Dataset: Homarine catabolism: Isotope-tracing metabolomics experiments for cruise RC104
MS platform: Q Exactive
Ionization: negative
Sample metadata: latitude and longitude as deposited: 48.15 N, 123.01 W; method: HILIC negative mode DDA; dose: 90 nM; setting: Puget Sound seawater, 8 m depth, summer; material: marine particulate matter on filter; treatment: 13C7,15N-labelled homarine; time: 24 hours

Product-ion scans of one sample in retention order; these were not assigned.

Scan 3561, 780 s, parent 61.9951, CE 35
61.9872 100
61.9952 22

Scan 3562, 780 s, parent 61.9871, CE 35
61.9872 100
61.9951 22

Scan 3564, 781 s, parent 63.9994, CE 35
53.9982 3
63.9995 100

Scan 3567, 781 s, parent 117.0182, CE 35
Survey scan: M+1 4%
72.9306 1
72.9644 1
73.0283 100
74.0317 1
90.0085 10
90.9700 4
99.0076 9
99.9246 8
114.1452 1
117.0182 23

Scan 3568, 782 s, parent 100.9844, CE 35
53.9117 15
56.9946 100
57.0334 18
58.0286 68
60.9919 45
74.9926 90
78.0997 17

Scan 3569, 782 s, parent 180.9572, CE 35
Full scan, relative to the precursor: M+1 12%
61.9872 2
74.9926 100
78.9579 2
80.9156 3
93.0334 7
140.9646 47
158.9753 18
180.9573 5

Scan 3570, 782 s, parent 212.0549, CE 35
63.9612 45
64.9691 100
92.0494 26
93.0335 4
134.0272 4
136.0428 22
141.0006 39
146.0966 34
148.1123 60
156.0116 18

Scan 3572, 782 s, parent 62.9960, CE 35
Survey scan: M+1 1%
62.9962 100

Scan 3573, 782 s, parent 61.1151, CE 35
60.9919 100

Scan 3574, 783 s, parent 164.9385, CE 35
79.9562 2
82.0399 8
90.9323 4
90.9702 100
98.9601 1
121.0284 64
149.0087 12
164.9387 66

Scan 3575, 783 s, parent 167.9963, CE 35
62.0875 1
71.0126 51
80.9640 100
81.9520 4
86.0235 18
90.9701 2
94.9631 2
96.9684 5
100.0391 4
150.9698 49
153.0059 3
167.9964 95

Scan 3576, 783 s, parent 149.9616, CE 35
67.0290 36
75.9934 48
76.9902 13
81.0447 18
88.0383 19
90.0177 21
91.0291 14
105.0368 14
105.9196 11
108.0555 26
109.0395 26
123.0555 8
132.0284 8
149.9618 100

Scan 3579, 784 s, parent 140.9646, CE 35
52.9031 2
63.9613 8
74.9926 100
75.9932 2
79.9689 1
86.9218 2
93.0332 2
140.9643 2

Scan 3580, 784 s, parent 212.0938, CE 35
63.9612 47
64.9690 100
91.9800 3
92.0494 27
93.0334 3
134.0272 4
136.0428 25
141.0006 44
146.0966 38
148.1122 58
156.0116 19

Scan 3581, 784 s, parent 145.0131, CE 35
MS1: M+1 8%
55.9752 8
63.8992 8
72.9213 8
85.8719 9
85.8856 9
100.9247 13
101.0231 31
101.0595 21
118.0401 100

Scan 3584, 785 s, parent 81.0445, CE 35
62.9630 1
64.0181 6
65.0133 18
78.9578 32
81.0446 100

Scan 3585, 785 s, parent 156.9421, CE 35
74.9926 2
90.9701 100
92.0493 1
93.0527 7
130.0399 2
134.9602 1
156.9423 6

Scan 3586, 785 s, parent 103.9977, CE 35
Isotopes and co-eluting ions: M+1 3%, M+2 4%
53.0098 7
60.0079 100
69.9846 10
73.0817 8
79.9040 11

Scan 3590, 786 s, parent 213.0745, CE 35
63.9612 10
64.9690 21
65.9684 2
92.0493 3
93.0527 3
136.0427 2
137.0463 2
141.0005 3
142.0042 5
147.0999 7
149.1155 12
156.0115 2
157.0152 2
213.0780 100

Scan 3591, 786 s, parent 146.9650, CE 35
57.0334 8
61.9872 100
65.0133 2
72.9920 2
73.0283 7
85.0283 42
87.0076 34
94.0656 2
101.0232 6
103.0389 13
105.0446 3
106.0400 2
117.0181 2
129.0183 32

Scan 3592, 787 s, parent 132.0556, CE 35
50.0024 7
65.0133 16
67.0289 51
69.8924 6
71.0127 12
72.9163 4
81.0446 17
88.0392 93
91.0289 100
92.9999 5
105.0447 38
114.0183 5
115.0025 27
132.0557 97

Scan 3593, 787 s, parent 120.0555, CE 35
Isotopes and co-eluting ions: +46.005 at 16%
61.9872 18
65.0133 4
67.0980 3
72.9747 3
76.0384 3
94.9919 4
120.0556 100

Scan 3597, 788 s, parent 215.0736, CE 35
65.9570 11
66.9649 22
74.9926 3
93.0526 4
142.9965 4
143.9998 5
144.0079 4
147.0999 9
148.9610 29
149.1156 12
174.9404 7
188.9537 3
192.9511 6
215.0737 100

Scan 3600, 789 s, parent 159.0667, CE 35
61.9872 33
65.0134 25
74.9926 53
78.9177 100
85.0283 35
90.9701 49
92.9662 39
93.0528 15
97.0284 35
106.0399 42
115.0389 22
119.0478 12
132.0557 28
159.0665 36

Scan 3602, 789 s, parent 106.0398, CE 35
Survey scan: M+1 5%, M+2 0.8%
59.9953 1
64.0181 11
65.0133 14
102.9222 1
103.9190 1
106.0399 100

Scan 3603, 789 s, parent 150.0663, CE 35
65.0133 16
67.0290 48
75.9934 100
76.9902 48
81.0446 23
88.0383 35
90.0176 63
91.0289 28
105.0366 26
105.9195 14
108.0556 45
109.0397 53
123.0189 19
150.0665 43

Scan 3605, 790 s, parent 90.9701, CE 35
50.0024 3
50.9903 1
54.9406 1
59.9660 1
74.9896 10
90.9702 100

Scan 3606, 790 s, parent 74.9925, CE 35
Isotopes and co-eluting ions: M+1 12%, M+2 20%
59.9661 2
72.9919 1
74.9926 100

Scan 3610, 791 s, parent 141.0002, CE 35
63.9613 9
72.8788 1
72.9514 1
74.9926 100
75.9936 3
82.9829 1
93.0335 2
110.0887 1
111.8914 1
141.0007 10

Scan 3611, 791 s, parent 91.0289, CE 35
50.0024 27
59.9662 6
64.0181 7
74.9896 54
75.9610 5
91.0290 100

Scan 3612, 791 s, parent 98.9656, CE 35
57.8645 77
74.3042 87
86.3085 89
87.8035 100

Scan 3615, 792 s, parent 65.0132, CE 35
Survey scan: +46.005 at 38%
63.9612 1
64.0055 2
64.9690 2
65.0133 100

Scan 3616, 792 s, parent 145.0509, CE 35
77.0134 11
100.9249 15
101.0232 16
101.0599 7
118.0400 100
145.0512 54

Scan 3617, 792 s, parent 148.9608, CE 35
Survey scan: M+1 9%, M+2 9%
73.9377 1
73.9400 1
74.9926 55
75.9934 2
89.0142 2
90.9700 2
106.0398 2
148.9610 100

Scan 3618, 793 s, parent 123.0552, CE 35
50.9559 7
56.9946 39
58.0287 13
59.9842 11
60.9920 9
61.8873 7
61.9875 8
64.0182 10
65.0134 10
81.0446 59
82.0286 14
95.0128 15
105.8628 7
123.0553 100

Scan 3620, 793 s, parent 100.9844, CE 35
56.9946 89
58.0286 63
60.9919 45
61.9871 25
64.9222 17
64.9479 20
72.0947 21
74.9926 100
86.0917 18
89.9001 21

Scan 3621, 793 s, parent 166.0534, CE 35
61.9871 1
70.0070 1
79.9561 46
80.9156 1
80.9640 3
81.0446 1
82.0400 1
97.0396 1
122.0239 1
122.0316 2
124.0506 2
132.8725 1
166.0536 100

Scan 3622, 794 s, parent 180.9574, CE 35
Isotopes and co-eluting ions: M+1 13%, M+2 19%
61.9871 1
74.9926 100
75.9934 2
80.9156 2
93.0334 8
137.0234 1
140.9646 44
141.9656 1
158.9754 18
180.9571 4

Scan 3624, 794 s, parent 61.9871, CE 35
61.9872 100
61.9952 23

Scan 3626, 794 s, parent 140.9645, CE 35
63.9289 1
63.9613 11
74.9926 100
75.9934 2
99.0555 1

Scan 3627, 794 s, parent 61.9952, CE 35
61.9872 100
61.9952 22

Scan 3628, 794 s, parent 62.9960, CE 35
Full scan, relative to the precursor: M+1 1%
60.9919 1
62.9961 100

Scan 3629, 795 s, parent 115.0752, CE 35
71.0126 16
71.0490 17
73.0395 13
74.9925 16
93.8716 5
99.8731 4
115.0753 100

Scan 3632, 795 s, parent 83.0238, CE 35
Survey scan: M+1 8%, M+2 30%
60.9285 1
65.0133 2
83.0238 100

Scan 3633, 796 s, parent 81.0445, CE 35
62.9631 1
64.0181 5
65.0133 17
78.9578 15
81.0446 100

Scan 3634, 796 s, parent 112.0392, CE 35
54.9327 26
66.9030 31
66.9595 28
68.9946 58
72.9313 26
103.9153 27
112.0392 100

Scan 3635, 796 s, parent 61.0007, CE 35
60.9919 100

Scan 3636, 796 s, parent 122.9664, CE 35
56.9946 100
58.0286 22
59.9842 44
60.9920 26
79.9563 20
81.0446 95
82.0286 44
95.0127 18
95.0605 25

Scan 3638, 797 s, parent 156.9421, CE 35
74.9926 2
90.9701 100
92.0493 1
93.0527 6
130.0400 2
156.9423 6

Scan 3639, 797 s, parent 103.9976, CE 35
50.8964 7
60.0079 100
72.8889 8
77.0808 7
79.9533 8

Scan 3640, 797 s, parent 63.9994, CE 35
53.9355 2
63.9995 100

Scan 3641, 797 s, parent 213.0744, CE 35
63.9613 10
64.9691 20
65.9685 1
92.0494 3
93.0528 3
136.0428 3
137.0465 1
141.0006 4
142.0042 5
147.0999 7
148.1123 2
149.1156 11
157.0154 2
213.0781 100

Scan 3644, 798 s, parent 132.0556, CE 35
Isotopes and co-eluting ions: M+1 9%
58.0287 6
64.0182 6
65.0133 13
67.0290 58
71.0127 6
75.0076 9
81.0447 22
88.0393 18
91.0290 100
93.0001 8
105.0447 29
115.0025 10
132.0558 73

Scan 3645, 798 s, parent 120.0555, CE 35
61.9872 21
65.0133 4
65.9973 3
69.9180 3
70.0003 3
73.0818 4
94.9919 6
116.1545 3
120.0557 100

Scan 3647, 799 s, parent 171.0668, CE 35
65.0134 24
78.9579 100
81.0447 5
89.0134 8
96.9589 4
96.9685 8
105.0447 12
127.0754 11
129.0448 7
130.0400 10
144.0559 18
148.9610 5
153.9956 6
171.0669 50

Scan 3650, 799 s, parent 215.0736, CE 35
65.9570 11
66.9649 22
74.9926 4
93.0527 4
142.9965 4
143.9998 5
144.0080 4
147.0999 8
148.9610 35
149.1156 12
174.9404 8
188.9539 3
192.9513 7
215.0737 100

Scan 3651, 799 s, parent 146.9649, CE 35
57.0334 6
61.9871 100
72.9922 1
73.0283 3
73.0576 1
85.0283 26
87.0075 29
101.0232 3
103.0387 4
105.0447 3
116.9651 1
129.0184 7
141.1844 1

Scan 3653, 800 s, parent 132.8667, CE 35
65.0133 4
71.0126 5
72.9918 1
74.9895 2
75.0075 12
89.0232 6
91.0289 3
93.0001 12
103.9187 1
106.0399 3
115.0025 10
132.8668 100

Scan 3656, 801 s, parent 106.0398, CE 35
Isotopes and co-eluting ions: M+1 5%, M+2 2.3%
59.9953 1
64.0181 11
65.0133 16
79.0290 1
102.9223 1
103.9190 1
106.0399 100

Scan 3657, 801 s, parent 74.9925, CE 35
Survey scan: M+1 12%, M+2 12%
59.9661 3
72.9919 1
74.9926 100

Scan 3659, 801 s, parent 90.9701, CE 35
50.0024 3
52.0655 1
61.9925 1
64.0181 1
74.9896 10
90.9701 100

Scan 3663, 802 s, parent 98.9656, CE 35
72.9449 92
73.0313 85
82.9528 100

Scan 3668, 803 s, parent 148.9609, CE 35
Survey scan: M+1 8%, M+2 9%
74.0805 1
74.9926 49
75.9933 2
78.9137 1
103.8666 1
106.0401 3
114.0849 1
126.0921 1
148.9610 100

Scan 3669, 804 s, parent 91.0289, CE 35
50.0024 26
59.9660 13
74.9896 91
91.0290 100

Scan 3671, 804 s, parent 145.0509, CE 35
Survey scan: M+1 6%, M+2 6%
69.9829 8
72.9620 8
73.0599 8
73.0948 8
77.0134 13
81.9213 8
99.0807 7
101.0597 12
118.0399 100
145.0511 41

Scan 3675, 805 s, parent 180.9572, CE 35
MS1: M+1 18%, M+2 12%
61.9873 1
74.9926 100
75.9934 2
78.9578 1
80.9157 2
93.0334 10
137.0234 4
140.9646 46
141.9655 1
158.9753 16
180.9573 4

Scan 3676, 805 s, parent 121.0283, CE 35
61.9871 12
65.9974 14
66.9461 10
93.0334 24
93.1105 7
94.9918 83
121.0284 100

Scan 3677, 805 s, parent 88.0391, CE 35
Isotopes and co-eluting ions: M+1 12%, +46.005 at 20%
52.9850 15
61.5815 12
61.6259 11
62.3554 14
66.8792 14
69.8427 12
88.0392 100

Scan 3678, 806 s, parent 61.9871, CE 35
61.9872 100
61.9952 23

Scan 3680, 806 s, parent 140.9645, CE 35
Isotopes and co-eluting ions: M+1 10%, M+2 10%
63.9613 9
74.9926 100
75.9933 2
79.9733 1
88.0744 1
107.8487 1
114.0086 2
128.0228 1

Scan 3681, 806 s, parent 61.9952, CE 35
61.9872 100
61.9952 23

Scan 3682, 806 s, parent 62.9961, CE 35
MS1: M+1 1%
60.9920 1
62.9962 100

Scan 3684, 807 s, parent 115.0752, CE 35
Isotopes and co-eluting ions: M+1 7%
71.0127 25
71.0490 11
73.0395 12
74.9926 28
76.9261 5
81.0750 5
97.9300 7
115.0753 100

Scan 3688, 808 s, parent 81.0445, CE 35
64.0180 6
65.0133 20
78.9578 10
81.0446 100

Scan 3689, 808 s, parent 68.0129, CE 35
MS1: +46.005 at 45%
50.0024 35
57.3917 1
60.8410 1
65.9973 3
68.0130 100

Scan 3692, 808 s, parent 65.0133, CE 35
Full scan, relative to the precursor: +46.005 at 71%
63.9611 1
64.0056 2
64.9691 2
65.0133 100

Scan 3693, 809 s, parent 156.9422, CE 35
74.9926 2
90.9701 100
92.0493 2
93.0527 7
130.0401 1
134.9602 1
156.9423 6

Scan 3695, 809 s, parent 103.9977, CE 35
60.0079 100
70.0488 7
73.0812 8
95.0385 7

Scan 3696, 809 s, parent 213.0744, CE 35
63.9612 10
64.9691 21
65.9685 2
92.0494 3
93.0527 4
136.0428 2
137.0464 2
141.0006 4
142.0042 5
147.0999 7
149.1156 11
156.0116 1
157.0152 2
213.0781 100

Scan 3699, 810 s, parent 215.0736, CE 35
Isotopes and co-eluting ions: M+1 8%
65.9570 10
66.9648 22
74.9926 4
93.0527 4
142.9963 4
143.9998 6
144.0082 5
147.0999 8
148.9610 33
149.1156 13
174.9404 8
188.9539 3
192.9510 5
215.0737 100

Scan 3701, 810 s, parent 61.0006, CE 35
60.9919 100

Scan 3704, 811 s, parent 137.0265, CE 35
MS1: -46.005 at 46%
72.9229 2
73.0586 2
73.0778 3
74.0227 68
74.9986 11
92.0332 8
93.0333 7
103.1040 2
119.0160 100
137.0268 34

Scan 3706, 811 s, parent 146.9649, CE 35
61.9871 100
65.0132 2
72.8805 2
85.0282 3
86.9430 2
87.0075 5
103.0387 2
105.0446 4
105.9758 1
111.0034 2
129.0187 2
146.9653 2

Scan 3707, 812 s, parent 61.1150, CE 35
60.9919 100

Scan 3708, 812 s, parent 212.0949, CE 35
63.9612 49
64.9690 100
92.0494 28
93.0334 4
134.0271 3
136.0428 21
141.0006 40
146.0966 39
148.1122 60
156.0116 20

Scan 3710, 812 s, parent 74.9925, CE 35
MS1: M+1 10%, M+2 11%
59.9661 2
72.9919 1
74.9926 100

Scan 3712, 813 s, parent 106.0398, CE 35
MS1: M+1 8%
59.9953 1
64.0181 10
65.0133 15
79.0291 1
87.9239 1
102.9221 2
103.9190 2
106.0399 100

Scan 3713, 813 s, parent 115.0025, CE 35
67.0248 10
69.9069 12
71.0126 100
71.0490 29
72.9206 9
72.9311 9
72.9493 10
72.9750 9
73.0395 24
74.9925 56
115.0019 12

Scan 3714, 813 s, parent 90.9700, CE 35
50.0025 3
50.0323 1
74.9896 8
90.9701 100

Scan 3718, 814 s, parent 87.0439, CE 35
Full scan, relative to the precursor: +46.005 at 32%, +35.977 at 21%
69.8867 7
72.9809 6
85.0172 6
87.0439 100

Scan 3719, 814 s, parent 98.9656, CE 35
71.0127 90
72.9824 84
73.0211 97
73.0647 100
